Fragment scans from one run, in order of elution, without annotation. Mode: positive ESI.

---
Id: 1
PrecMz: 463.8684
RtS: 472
Mz: [115.112, 116.115, 117.091, 173.154, 174.158, 175.132, 214.156, 231.195, 233.173, 243.176, 269.717, 272.197, 272.697, 273.168, 289.235, 298.739, 301.220, 301.723, 330.242, 347.280, 383.313, 384.318, 452.852, 453.352, 453.853, 455.329, 455.830, 456.330]
ab: [28, 7, 9, 51, 6, 8, 36, 20, 7, 20, 6, 11, 8, 8, 9, 7, 7, 8, 10, 6, 100, 25, 40, 40, 18, 98, 48, 11]

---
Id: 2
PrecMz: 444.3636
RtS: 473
Mz: [115.074, 115.112, 117.091, 145.128, 159.137, 173.153, 174.156, 175.133, 176.137, 203.164, 204.148, 231.195, 233.175, 234.178, 262.196, 291.216, 292.218, 349.255, 350.264, 361.333, 362.333, 367.273, 407.298, 408.300, 425.310, 441.317, 441.375, 442.324]
ab: [10, 40, 100, 7, 8, 89, 14, 96, 14, 25, 7, 30, 65, 18, 8, 35, 13, 14, 9, 44, 61, 12, 16, 10, 12, 8, 12, 8]

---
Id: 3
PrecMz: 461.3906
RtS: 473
Mz: [115.112, 117.091, 173.154, 185.133, 214.155, 231.195, 233.175, 243.176, 272.198, 272.696, 289.238, 298.745, 301.220, 327.764, 330.242, 361.331, 362.334, 371.248, 378.359, 379.365, 383.313, 384.315, 452.850, 453.354, 453.851, 455.329, 455.833, 456.340]
ab: [17, 11, 42, 13, 20, 16, 15, 21, 21, 6, 6, 7, 7, 7, 6, 33, 27, 6, 18, 7, 100, 22, 59, 27, 12, 71, 36, 10]

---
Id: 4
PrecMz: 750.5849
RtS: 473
Mz: [115.112, 117.091, 159.134, 173.153, 174.154, 175.129, 185.136, 214.157, 231.197, 233.174, 234.175, 243.177, 269.721, 270.223, 272.199, 289.238, 298.738, 299.242, 327.757, 347.281, 356.783, 405.319, 729.566, 743.067, 743.563, 744.575, 746.593, 747.597]
ab: [32, 20, 17, 100, 14, 24, 15, 43, 70, 21, 19, 29, 78, 21, 50, 46, 39, 23, 21, 26, 15, 19, 16, 58, 20, 17, 39, 31]

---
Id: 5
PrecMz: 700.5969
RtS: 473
Mz: [111.116, 133.087, 177.113, 181.053, 219.125, 221.134, 231.198, 259.243, 269.278, 309.189, 313.310, 353.219, 357.333, 358.343, 401.281, 458.872, 459.286, 460.290, 461.286, 467.301, 486.165, 551.451, 595.482, 596.497, 671.320, 683.530, 684.536, 685.536]
ab: [6, 15, 24, 6, 6, 13, 5, 5, 8, 7, 9, 7, 11, 7, 5, 6, 19, 6, 5, 6, 5, 10, 6, 8, 5, 100, 47, 21]

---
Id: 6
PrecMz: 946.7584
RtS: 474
Mz: [133.083, 173.117, 221.139, 243.171, 265.157, 289.249, 295.299, 296.195, 323.202, 330.203, 353.217, 405.289, 414.255, 458.312, 479.260, 482.149, 485.255, 486.266, 575.316, 735.927, 929.667, 930.679, 943.630, 944.571]
ab: [30, 24, 27, 31, 25, 24, 26, 25, 24, 29, 24, 20, 30, 30, 26, 24, 100, 37, 26, 24, 30, 26, 29, 26]

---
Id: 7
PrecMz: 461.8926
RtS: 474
Mz: [115.112, 173.152, 174.158, 214.155, 231.194, 233.177, 243.175, 251.185, 269.720, 270.218, 272.197, 289.238, 298.742, 301.220, 327.756, 330.238, 347.281, 361.334, 362.333, 383.313, 384.314, 452.850, 453.352, 453.852, 454.319, 455.329, 455.829, 456.331]
ab: [28, 38, 8, 31, 15, 10, 29, 7, 10, 9, 24, 8, 18, 11, 7, 7, 11, 7, 18, 89, 20, 58, 22, 12, 11, 100, 51, 15]

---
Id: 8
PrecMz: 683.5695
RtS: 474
Mz: [117.090, 133.086, 134.091, 141.165, 153.169, 163.075, 177.111, 221.140, 227.266, 255.238, 265.161, 269.283, 283.173, 309.189, 313.310, 314.321, 327.196, 353.221, 357.342, 358.340, 365.144, 366.133, 371.219, 415.249, 459.282, 461.280, 485.251, 652.268]
ab: [28, 74, 20, 18, 19, 18, 100, 34, 19, 19, 25, 26, 29, 29, 70, 22, 20, 32, 57, 25, 46, 22, 21, 30, 28, 20, 21, 19]

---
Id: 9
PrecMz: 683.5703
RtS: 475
Mz: [100.123, 117.092, 121.996, 127.150, 133.085, 145.124, 177.112, 221.137, 225.259, 239.145, 265.167, 269.282, 283.177, 309.190, 313.310, 314.307, 329.210, 338.106, 353.219, 357.335, 358.338, 366.142, 397.244, 401.357, 459.282, 507.417, 596.477, 681.516]
ab: [17, 21, 18, 23, 77, 17, 100, 25, 34, 23, 32, 20, 38, 23, 48, 19, 19, 30, 27, 51, 18, 21, 26, 26, 46, 21, 17, 17]

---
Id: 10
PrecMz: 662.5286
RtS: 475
Mz: [133.103, 145.123, 146.126, 162.986, 203.132, 217.178, 221.145, 230.140, 289.238, 310.053, 333.297, 343.178, 361.295, 365.136, 416.330, 424.208, 433.350, 505.415, 506.306, 541.654, 577.460, 616.443, 641.498, 649.523, 658.539, 659.540, 659.845, 660.539]
ab: [4, 100, 9, 5, 5, 35, 6, 5, 43, 5, 4, 6, 21, 4, 5, 4, 11, 7, 5, 5, 8, 5, 15, 23, 21, 28, 4, 9]

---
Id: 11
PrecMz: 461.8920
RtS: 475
Mz: [115.113, 117.092, 173.153, 174.156, 185.135, 214.156, 225.047, 231.197, 243.176, 269.718, 272.196, 289.235, 291.216, 298.738, 301.217, 362.334, 379.358, 383.312, 384.318, 451.844, 452.345, 452.849, 453.350, 454.326, 454.824, 455.327, 455.828, 456.331]
ab: [27, 11, 55, 10, 23, 20, 10, 29, 22, 20, 12, 14, 12, 11, 16, 17, 10, 54, 16, 17, 18, 62, 46, 14, 12, 100, 51, 15]

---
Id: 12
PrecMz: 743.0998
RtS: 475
Mz: [115.110, 116.114, 117.090, 133.089, 173.153, 174.156, 175.131, 214.157, 231.194, 232.197, 233.174, 241.206, 250.198, 269.722, 270.223, 272.198, 289.237, 298.739, 299.243, 301.221, 349.258, 356.785, 385.802, 405.322, 414.830, 473.877, 485.249, 741.546]
ab: [93, 17, 60, 19, 79, 19, 20, 20, 100, 22, 62, 20, 15, 30, 22, 21, 20, 38, 19, 20, 18, 20, 27, 29, 17, 15, 24, 16]

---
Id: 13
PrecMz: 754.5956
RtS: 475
Mz: [115.111, 117.091, 118.094, 173.154, 174.157, 175.131, 231.198, 232.201, 233.174, 298.740, 365.138, 371.241, 372.242, 407.330, 429.273, 545.375, 561.401, 737.493, 743.051, 743.565, 744.062, 751.317, 751.468, 751.574, 751.719, 752.077, 752.574, 753.078]
ab: [7, 9, 2, 14, 2, 4, 3, 1, 9, 2, 2, 2, 2, 2, 2, 2, 1, 1, 3, 4, 2, 2, 2, 100, 1, 88, 43, 9]

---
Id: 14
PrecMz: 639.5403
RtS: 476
Mz: [113.133, 117.092, 133.086, 134.087, 161.120, 177.111, 221.138, 225.256, 239.147, 265.161, 269.286, 295.196, 309.190, 310.191, 313.311, 314.313, 327.202, 337.107, 353.220, 357.336, 371.235, 397.245, 415.256, 416.257, 551.450, 552.446, 595.480, 596.475]
ab: [12, 14, 100, 8, 8, 53, 33, 9, 10, 12, 17, 10, 15, 10, 56, 10, 13, 9, 8, 29, 7, 8, 35, 7, 11, 8, 10, 10]

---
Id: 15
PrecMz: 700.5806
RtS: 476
Mz: [95.089, 131.072, 133.085, 134.092, 135.127, 157.086, 179.124, 221.137, 222.140, 223.196, 225.261, 227.122, 237.137, 262.203, 264.131, 283.181, 298.739, 309.186, 313.304, 355.073, 357.335, 427.223, 459.279, 485.245, 683.525, 684.539, 685.536, 698.515]
ab: [14, 11, 27, 12, 11, 10, 10, 15, 17, 10, 11, 11, 10, 10, 12, 16, 11, 15, 13, 10, 15, 11, 17, 10, 100, 45, 20, 11]

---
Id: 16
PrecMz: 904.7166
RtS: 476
Mz: [115.112, 117.091, 134.091, 157.118, 160.143, 173.154, 174.156, 231.196, 232.201, 233.174, 234.178, 247.184, 249.208, 250.215, 289.240, 290.235, 307.169, 309.232, 347.279, 405.317, 407.298, 465.338, 523.381, 887.666, 888.676, 889.672, 889.791, 902.676]
ab: [48, 42, 9, 9, 13, 78, 19, 100, 15, 21, 9, 8, 13, 12, 45, 9, 8, 8, 16, 10, 12, 11, 9, 35, 23, 25, 8, 61]

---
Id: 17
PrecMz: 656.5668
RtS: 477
Mz: [133.086, 175.092, 177.111, 221.141, 222.140, 225.256, 233.172, 265.163, 266.165, 269.283, 283.176, 309.189, 313.310, 314.310, 315.316, 327.201, 353.218, 357.336, 371.223, 373.237, 397.243, 415.253, 551.449, 552.449, 596.489, 639.504, 640.507, 641.512]
ab: [24, 4, 18, 10, 4, 4, 4, 9, 4, 6, 6, 3, 14, 7, 3, 3, 5, 16, 4, 3, 4, 14, 3, 3, 4, 100, 44, 17]

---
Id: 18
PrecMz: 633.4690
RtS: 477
Mz: [137.108, 185.121, 210.114, 221.137, 223.169, 237.963, 283.262, 287.173, 297.092, 299.816, 310.320, 323.161, 354.249, 363.185, 378.042, 403.254, 443.271, 481.368, 541.335, 545.116, 554.453, 555.480, 597.445, 599.449, 631.274, 631.477]
ab: [18, 19, 18, 17, 18, 18, 17, 18, 17, 20, 18, 29, 18, 20, 18, 17, 18, 21, 18, 18, 15, 16, 15, 20, 14, 100]

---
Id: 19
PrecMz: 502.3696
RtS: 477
Mz: [108.092, 115.115, 127.117, 133.083, 147.031, 152.098, 155.178, 161.103, 172.949, 177.113, 185.134, 195.126, 196.132, 214.150, 214.992, 221.139, 225.053, 362.329, 405.357, 406.361, 407.359, 408.360, 422.385, 427.343, 437.351, 495.875, 496.367, 497.359]
ab: [3, 3, 4, 5, 2, 3, 2, 3, 2, 3, 3, 14, 3, 3, 2, 3, 2, 3, 100, 27, 3, 3, 8, 4, 3, 3, 2, 2]

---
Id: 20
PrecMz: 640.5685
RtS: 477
Mz: [127.110, 131.072, 133.090, 134.085, 141.111, 177.113, 182.031, 183.103, 185.126, 199.028, 217.114, 227.125, 249.044, 265.163, 269.289, 295.190, 298.169, 313.303, 355.789, 357.332, 357.362, 363.196, 369.276, 441.297, 545.468, 559.416, 595.482, 596.468]
ab: [45, 36, 62, 42, 67, 71, 40, 38, 36, 38, 49, 47, 40, 35, 35, 35, 42, 42, 35, 42, 49, 35, 35, 36, 42, 84, 100, 56]

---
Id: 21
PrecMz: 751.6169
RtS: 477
Mz: [99.082, 115.075, 115.112, 116.116, 117.091, 157.121, 173.122, 173.153, 175.132, 231.196, 232.197, 233.175, 251.179, 289.238, 311.222, 369.261, 371.237, 385.804, 429.283, 445.314, 529.275, 659.474, 737.502, 743.064, 743.562, 744.057, 745.543, 749.415]
ab: [9, 15, 55, 8, 53, 10, 13, 100, 16, 27, 10, 28, 9, 18, 12, 12, 11, 10, 10, 9, 12, 23, 17, 27, 12, 15, 9, 10]

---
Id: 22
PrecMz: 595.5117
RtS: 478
Mz: [117.092, 133.085, 141.163, 161.116, 177.111, 221.139, 222.147, 225.260, 239.149, 265.163, 283.174, 309.190, 313.311, 327.201, 353.214, 357.338, 358.331, 371.228, 372.228, 373.233, 471.360, 507.420, 515.395, 516.396, 529.267, 541.238, 551.449, 552.459]
ab: [9, 100, 15, 15, 65, 39, 9, 12, 10, 18, 10, 15, 35, 12, 17, 54, 12, 58, 20, 9, 16, 14, 35, 17, 16, 13, 15, 16]

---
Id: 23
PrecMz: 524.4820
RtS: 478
Mz: [114.104, 117.092, 133.085, 134.087, 137.096, 166.126, 177.111, 195.122, 221.139, 225.259, 239.142, 255.171, 265.170, 283.176, 284.177, 285.174, 312.295, 313.313, 314.313, 357.336, 427.332, 443.315, 444.311, 507.350, 507.426, 508.428, 509.430, 521.208]
ab: [4, 4, 12, 4, 4, 4, 16, 4, 7, 4, 5, 4, 7, 32, 9, 4, 4, 7, 9, 15, 8, 22, 9, 5, 100, 32, 14, 5]

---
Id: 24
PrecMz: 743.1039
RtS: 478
Mz: [115.111, 117.091, 173.154, 174.157, 175.131, 231.194, 232.196, 233.175, 251.185, 269.720, 272.199, 289.237, 298.741, 299.239, 301.217, 301.721, 327.763, 347.278, 356.774, 365.786, 385.290, 386.308, 405.320, 415.329, 444.343, 463.355, 472.872, 735.080]
ab: [60, 42, 100, 27, 12, 59, 13, 36, 13, 30, 19, 22, 29, 14, 13, 16, 23, 18, 14, 21, 13, 20, 15, 14, 19, 13, 17, 15]

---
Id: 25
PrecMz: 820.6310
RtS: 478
Mz: [88.085, 173.157, 177.116, 205.156, 233.169, 271.164, 277.095, 291.216, 349.256, 369.704, 406.351, 427.121, 427.331, 483.365, 497.373, 529.264, 603.794, 809.544, 816.651, 817.640, 818.417, 818.653]
ab: [48, 29, 36, 48, 36, 34, 30, 34, 37, 36, 34, 36, 64, 30, 39, 27, 50, 34, 100, 82, 46, 23]

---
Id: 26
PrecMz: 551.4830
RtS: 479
Mz: [125.133, 133.086, 134.090, 141.163, 155.177, 169.196, 177.113, 221.138, 225.258, 239.147, 265.163, 269.284, 270.291, 283.177, 309.191, 313.310, 314.314, 327.201, 328.204, 329.202, 357.334, 427.339, 428.343, 463.398, 471.365, 507.292, 507.427, 508.299]
ab: [7, 100, 6, 11, 7, 6, 65, 21, 13, 9, 14, 20, 8, 7, 5, 26, 15, 53, 8, 6, 14, 32, 17, 7, 15, 14, 16, 7]

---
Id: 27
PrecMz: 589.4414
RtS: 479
Mz: [95.068, 100.988, 142.076, 151.111, 181.037, 227.161, 325.232, 365.135, 390.721, 414.442, 427.353, 493.392, 510.428, 529.272, 530.287, 531.269, 555.400, 586.417, 587.438]
ab: [34, 23, 26, 27, 26, 22, 23, 44, 23, 26, 27, 35, 66, 17, 17, 23, 20, 16, 100]

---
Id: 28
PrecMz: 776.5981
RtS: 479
Mz: [128.060, 143.085, 239.081, 319.823, 323.219, 375.178, 392.196, 401.301, 411.404, 443.317, 523.259, 529.256, 530.281, 541.230, 545.225, 704.693, 755.581, 772.597, 773.530, 773.603, 774.524, 774.607]
ab: [55, 53, 55, 53, 45, 45, 55, 50, 50, 53, 45, 45, 82, 39, 50, 53, 37, 79, 50, 100, 42, 71]

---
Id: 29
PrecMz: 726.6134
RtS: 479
Mz: [133.085, 147.118, 173.166, 173.997, 223.131, 223.178, 243.088, 280.158, 281.138, 288.148, 295.300, 309.189, 337.103, 339.320, 340.321, 352.302, 353.219, 361.274, 366.134, 367.147, 442.275, 450.846, 459.273, 459.426, 570.879, 709.543, 710.552, 711.563]
ab: [11, 10, 9, 10, 10, 11, 11, 10, 13, 10, 10, 18, 15, 14, 11, 10, 11, 10, 13, 10, 11, 16, 10, 11, 11, 100, 21, 10]

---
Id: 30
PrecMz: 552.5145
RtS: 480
Mz: [125.138, 133.085, 134.089, 141.118, 156.180, 177.113, 225.255, 239.147, 283.176, 284.186, 297.085, 299.066, 313.310, 314.314, 327.202, 328.226, 357.333, 427.338, 428.343, 463.400, 471.359, 507.293, 507.426, 508.426, 510.975, 529.004, 529.224, 549.302]
ab: [6, 23, 18, 6, 6, 29, 13, 12, 22, 8, 8, 6, 20, 10, 26, 7, 8, 52, 9, 5, 16, 7, 100, 27, 5, 5, 5, 5]

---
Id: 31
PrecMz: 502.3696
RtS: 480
Mz: [113.131, 133.084, 135.116, 137.115, 144.073, 175.134, 177.110, 195.123, 196.126, 199.148, 275.087, 299.291, 311.294, 343.321, 362.363, 365.134, 376.744, 380.237, 405.237, 405.357, 406.361, 407.365, 408.369, 422.385, 423.387, 424.391, 427.329, 448.278]
ab: [1, 1, 1, 2, 1, 1, 2, 14, 1, 1, 1, 2, 2, 2, 2, 1, 1, 1, 2, 100, 28, 3, 3, 5, 2, 2, 2, 2]

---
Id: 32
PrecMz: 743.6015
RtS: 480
Mz: [115.112, 117.091, 173.153, 175.132, 231.195, 232.194, 233.173, 241.197, 247.187, 249.203, 261.206, 269.718, 289.234, 291.220, 298.738, 299.246, 327.759, 330.238, 347.287, 349.256, 356.785, 405.315, 423.824, 424.325, 443.844, 472.858, 648.476, 659.461]
ab: [40, 27, 100, 24, 76, 13, 34, 19, 14, 13, 12, 49, 32, 21, 22, 13, 18, 14, 21, 15, 24, 14, 14, 15, 12, 13, 16, 14]

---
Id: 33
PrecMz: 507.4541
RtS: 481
Mz: [111.114, 116.993, 127.150, 131.070, 133.086, 134.087, 139.149, 141.162, 177.112, 195.121, 221.138, 225.256, 239.148, 240.154, 269.284, 283.175, 284.177, 313.311, 405.353, 406.363, 407.359, 408.364, 427.339, 428.343, 429.344, 463.398, 464.400, 465.403]
ab: [2, 2, 2, 2, 10, 2, 3, 4, 13, 2, 5, 3, 5, 2, 4, 14, 2, 7, 2, 3, 2, 5, 100, 22, 8, 32, 8, 2]

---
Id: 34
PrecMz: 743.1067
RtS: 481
Mz: [115.112, 117.090, 173.153, 174.156, 175.134, 231.196, 232.199, 233.177, 251.186, 269.717, 270.222, 289.237, 291.219, 298.740, 299.237, 301.722, 309.226, 327.764, 336.765, 347.277, 349.267, 356.781, 357.285, 367.267, 385.806, 386.301, 405.321, 429.279]
ab: [32, 14, 100, 10, 10, 38, 12, 23, 7, 17, 13, 20, 12, 13, 9, 7, 9, 12, 7, 10, 7, 12, 8, 8, 10, 7, 8, 10]

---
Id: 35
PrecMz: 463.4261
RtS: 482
Mz: [89.056, 97.100, 111.116, 113.131, 127.146, 133.086, 134.090, 135.103, 139.149, 141.162, 149.024, 151.097, 177.112, 178.112, 185.139, 195.121, 221.138, 225.260, 239.149, 240.154, 269.280, 313.308, 331.319, 357.336, 358.343, 375.342, 419.372, 420.377]
ab: [4, 4, 4, 3, 8, 52, 5, 3, 5, 6, 4, 8, 28, 3, 4, 11, 5, 6, 81, 6, 8, 13, 4, 7, 6, 8, 100, 19]

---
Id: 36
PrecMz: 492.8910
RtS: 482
Mz: [115.111, 117.090, 173.152, 174.155, 175.133, 214.157, 231.193, 233.174, 243.175, 249.207, 269.716, 272.198, 272.696, 298.739, 301.227, 301.720, 405.324, 473.363, 481.871, 482.374, 482.873, 483.376, 484.351, 484.851, 485.351, 485.848, 490.387, 490.887]
ab: [47, 34, 40, 8, 20, 18, 25, 13, 26, 8, 11, 30, 14, 12, 9, 15, 15, 11, 100, 53, 28, 9, 73, 34, 19, 8, 28, 14]

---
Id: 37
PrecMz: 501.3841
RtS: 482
Mz: [115.117, 116.969, 117.092, 127.083, 133.085, 141.115, 172.957, 195.124, 233.184, 243.165, 255.273, 258.258, 281.217, 297.212, 352.321, 361.328, 365.130, 368.443, 379.795, 405.358, 406.363, 407.367, 422.382, 423.387, 463.307, 471.159, 484.838, 499.353]
ab: [3, 4, 3, 4, 3, 3, 4, 10, 4, 4, 4, 4, 4, 4, 4, 4, 3, 4, 4, 100, 43, 6, 7, 6, 4, 4, 4, 3]

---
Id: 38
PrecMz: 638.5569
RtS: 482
Mz: [97.102, 133.086, 177.109, 193.084, 203.019, 221.137, 222.143, 231.197, 265.162, 295.237, 339.324, 340.330, 341.321, 364.865, 371.233, 372.261, 373.263, 383.352, 384.350, 427.388, 452.294, 555.469, 559.416, 577.484, 607.164, 621.493, 622.497, 623.509]
ab: [8, 12, 12, 7, 8, 7, 11, 8, 10, 7, 20, 8, 9, 8, 35, 8, 9, 8, 7, 7, 8, 8, 17, 10, 8, 100, 53, 15]

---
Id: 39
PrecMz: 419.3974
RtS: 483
Mz: [107.071, 111.117, 113.132, 117.089, 125.130, 127.145, 133.085, 134.091, 135.099, 141.168, 151.096, 152.103, 155.178, 161.134, 167.178, 177.112, 178.130, 181.192, 183.218, 195.123, 196.126, 225.254, 269.281, 291.974, 313.309, 331.321, 336.369, 375.344]
ab: [4, 4, 3, 4, 5, 6, 70, 4, 3, 3, 18, 3, 3, 2, 3, 40, 3, 3, 3, 100, 7, 3, 4, 3, 7, 5, 3, 7]

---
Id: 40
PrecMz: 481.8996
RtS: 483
Mz: [115.113, 117.092, 173.154, 174.156, 175.131, 203.160, 214.153, 231.196, 232.199, 233.175, 243.173, 251.184, 261.204, 269.719, 270.223, 289.236, 291.217, 298.741, 299.245, 301.217, 327.761, 330.248, 347.279, 349.255, 397.329, 463.399, 464.404, 473.364]
ab: [22, 17, 68, 15, 17, 9, 23, 48, 12, 41, 20, 18, 9, 17, 20, 18, 14, 17, 11, 12, 13, 10, 15, 11, 11, 100, 27, 15]

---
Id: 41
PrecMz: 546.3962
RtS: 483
Mz: [133.086, 147.043, 169.049, 231.182, 239.149, 240.149, 247.903, 249.182, 277.009, 279.191, 288.195, 309.200, 343.326, 361.039, 388.265, 449.384, 450.056, 450.386, 451.385, 452.402, 466.411, 467.409, 468.425, 471.365, 538.853, 543.052, 543.406, 544.415]
ab: [5, 3, 4, 3, 7, 3, 3, 3, 5, 4, 3, 3, 4, 3, 4, 100, 3, 21, 4, 3, 38, 7, 2, 5, 3, 5, 5, 4]

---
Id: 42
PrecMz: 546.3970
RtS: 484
Mz: [133.085, 152.100, 178.112, 199.134, 221.139, 239.150, 239.210, 254.147, 299.298, 387.372, 405.381, 449.243, 449.383, 450.384, 451.394, 463.398, 466.308, 466.410, 467.412, 467.872, 468.411, 474.991, 508.421, 525.991, 543.228, 543.403, 544.398, 544.444]
ab: [4, 3, 2, 3, 3, 14, 2, 2, 8, 2, 2, 2, 100, 24, 4, 2, 2, 44, 14, 2, 3, 4, 2, 2, 3, 3, 6, 3]

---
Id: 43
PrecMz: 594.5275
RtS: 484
Mz: [97.103, 109.103, 121.036, 125.136, 131.070, 133.087, 177.111, 184.224, 196.124, 222.143, 239.150, 283.258, 327.201, 339.323, 340.320, 383.352, 428.387, 448.173, 471.366, 472.373, 494.391, 516.385, 533.435, 534.447, 577.468, 578.472, 579.482, 592.467]
ab: [5, 4, 4, 4, 4, 8, 7, 4, 4, 9, 12, 5, 24, 14, 5, 5, 6, 4, 32, 9, 5, 4, 6, 4, 100, 49, 11, 6]

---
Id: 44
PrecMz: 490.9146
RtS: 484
Mz: [115.112, 117.091, 173.154, 174.157, 175.132, 185.136, 214.155, 231.196, 233.174, 241.197, 243.176, 269.720, 270.221, 272.197, 289.238, 298.740, 299.241, 301.219, 327.761, 330.236, 447.295, 481.873, 482.373, 482.873, 483.377, 484.349, 484.853, 485.350]
ab: [31, 18, 61, 7, 12, 7, 17, 17, 16, 5, 16, 16, 6, 14, 13, 10, 6, 10, 7, 6, 4, 100, 74, 14, 6, 69, 35, 8]

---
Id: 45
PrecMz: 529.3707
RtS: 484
Mz: [126.092, 133.088, 133.112, 134.094, 141.159, 142.935, 151.097, 177.113, 181.152, 193.159, 195.126, 211.238, 213.040, 221.136, 239.150, 255.268, 278.135, 299.293, 300.297, 301.312, 335.233, 343.320, 449.383, 450.387, 451.390, 476.461, 495.362, 509.852]
ab: [5, 20, 6, 6, 7, 6, 6, 12, 6, 6, 6, 14, 6, 6, 41, 8, 6, 8, 9, 6, 6, 5, 100, 33, 13, 6, 6, 6]

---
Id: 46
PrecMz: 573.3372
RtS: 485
Mz: [142.939, 144.934, 149.014, 261.711, 265.153, 284.186, 317.251, 321.318, 361.270, 425.315, 449.323, 450.415, 450.943, 453.357, 469.355, 470.355, 493.427, 494.447, 494.504, 495.441, 531.321, 532.380]
ab: [25, 26, 33, 26, 34, 24, 26, 25, 24, 25, 28, 24, 24, 17, 20, 19, 24, 100, 25, 19, 26, 39]

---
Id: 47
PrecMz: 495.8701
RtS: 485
Mz: [115.111, 117.090, 173.152, 174.155, 175.133, 185.134, 186.129, 214.156, 231.196, 233.172, 243.177, 251.190, 272.197, 272.698, 289.236, 301.219, 301.719, 371.239, 427.306, 429.281, 484.348, 484.852, 485.353, 485.853, 492.862, 493.364, 493.865, 494.365]
ab: [22, 8, 45, 6, 4, 17, 4, 30, 17, 7, 23, 5, 21, 8, 4, 15, 10, 5, 5, 7, 76, 56, 48, 11, 99, 100, 44, 11]

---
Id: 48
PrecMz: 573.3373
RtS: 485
Mz: [104.989, 105.030, 117.092, 129.989, 131.106, 142.935, 151.116, 153.120, 221.137, 271.010, 275.166, 311.301, 343.348, 361.270, 375.283, 405.319, 406.294, 428.247, 449.332, 453.359, 454.348, 469.358, 493.428, 494.443, 495.439, 509.986, 570.993, 571.391]
ab: [16, 18, 16, 20, 16, 77, 18, 16, 18, 16, 18, 18, 18, 17, 16, 21, 17, 18, 30, 24, 18, 39, 19, 100, 44, 17, 20, 26]

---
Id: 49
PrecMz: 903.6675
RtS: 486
Mz: [183.095, 186.150, 233.172, 405.285, 449.332, 453.349, 454.355, 470.353, 471.365, 473.357, 485.245, 493.350, 494.351, 573.306, 574.309, 575.302, 577.271, 590.473, 593.452, 658.315, 799.011, 837.332, 884.598, 887.670]
ab: [6, 6, 7, 6, 6, 10, 6, 6, 6, 4, 7, 9, 3, 100, 29, 19, 6, 6, 5, 6, 6, 5, 5, 6]

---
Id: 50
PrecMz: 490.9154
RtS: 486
Mz: [115.111, 117.090, 173.153, 174.157, 175.134, 185.135, 214.155, 231.195, 233.174, 241.200, 243.176, 269.719, 272.198, 272.700, 289.237, 298.740, 299.240, 301.217, 327.762, 330.742, 347.279, 481.871, 482.373, 482.875, 483.376, 484.350, 484.850, 485.352]
ab: [32, 14, 82, 5, 8, 9, 24, 23, 14, 7, 18, 21, 20, 6, 15, 13, 5, 14, 6, 5, 6, 100, 65, 26, 6, 100, 54, 14]

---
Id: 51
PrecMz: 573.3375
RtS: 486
Mz: [105.073, 117.092, 142.943, 144.936, 174.049, 179.127, 191.026, 195.056, 221.139, 237.151, 284.179, 322.217, 337.101, 339.117, 362.271, 427.334, 447.908, 453.349, 454.360, 469.354, 470.352, 493.411, 494.440, 495.452, 496.450, 502.297, 556.509, 571.396]
ab: [27, 27, 80, 33, 33, 29, 34, 27, 31, 30, 27, 31, 57, 29, 24, 27, 31, 27, 44, 21, 46, 51, 100, 97, 31, 31, 21, 63]

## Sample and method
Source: Homo sapiens
Acquired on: maXis
Material: skin swab
Dataset: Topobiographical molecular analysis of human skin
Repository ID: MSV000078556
